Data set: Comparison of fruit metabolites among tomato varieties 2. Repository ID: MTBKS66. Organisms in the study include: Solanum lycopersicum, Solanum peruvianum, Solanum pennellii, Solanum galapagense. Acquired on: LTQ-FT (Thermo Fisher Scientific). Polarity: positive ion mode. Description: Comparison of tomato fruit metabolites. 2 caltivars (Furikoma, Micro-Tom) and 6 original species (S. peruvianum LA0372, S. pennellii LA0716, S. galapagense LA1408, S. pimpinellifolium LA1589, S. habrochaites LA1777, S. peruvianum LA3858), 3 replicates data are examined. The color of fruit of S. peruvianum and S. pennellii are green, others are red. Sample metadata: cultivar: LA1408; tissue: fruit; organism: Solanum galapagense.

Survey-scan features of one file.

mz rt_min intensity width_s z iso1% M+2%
609.299 31.54 1.5e4 78 - - -
143.118 31.54 1.3e4 29 - - -
610.211 31.54 9.0e3 62 - - -
811.436 31.54 7.8e3 30 - - -
540.621 31.54 7.8e3 53 - - -
1139.616 31.54 6.7e3 24 - - -
142.097 31.60 5.7e4 16 - - -
273.076 31.60 2.3e4 66 - - -
1119.726 31.60 2.3e4 273 - - -
236.184 31.63 6.9e4 10 - - -
758.539 31.63 8.9e3 10 - - -
1119.691 31.63 7.1e3 23 - - -
810.398 31.66 4.2e4 40 - - -
266.233 31.66 2.9e4 13 - - -
546.279 31.66 1.1e4 19 - - -
609.240 31.66 9.0e3 102 - - -
611.275 31.66 6.0e3 26 - - -
612.209 31.69 6.8e3 9 - - -
1141.661 31.72 5.8e3 11 - - -
714.551 31.75 3.4e4 290 1 44 -
381.035 31.75 2.7e4 58 - - -
812.420 31.75 1.2e4 57 - - -
541.616 31.75 1.1e4 29 - - -
1101.661 31.75 9.8e3 35 - - -
379.038 31.78 8.2e4 33 - - -
198.185 31.78 1.2e4 40 - - -
142.098 31.81 5.1e4 13 - - -
811.401 31.81 1.6e4 16 - - -
378.041 31.84 3.4e4 7 - - -
249.206 31.84 2.8e4 39 - - -
470.357 31.87 9.3e3 22 - - -
714.534 31.87 6.8e3 13 - - -
540.955 31.87 6.0e3 21 - - -
381.035 31.93 2.7e4 20 - - -
198.185 31.93 1.5e4 20 - - -
323.222 31.96 1.2e4 7 - - -
1123.641 31.96 8.9e3 47 - - -
235.183 31.99 3.3e4 12 - - -
540.604 31.99 1.7e4 71 - - -
469.347 32.05 9.0e3 48 - - -
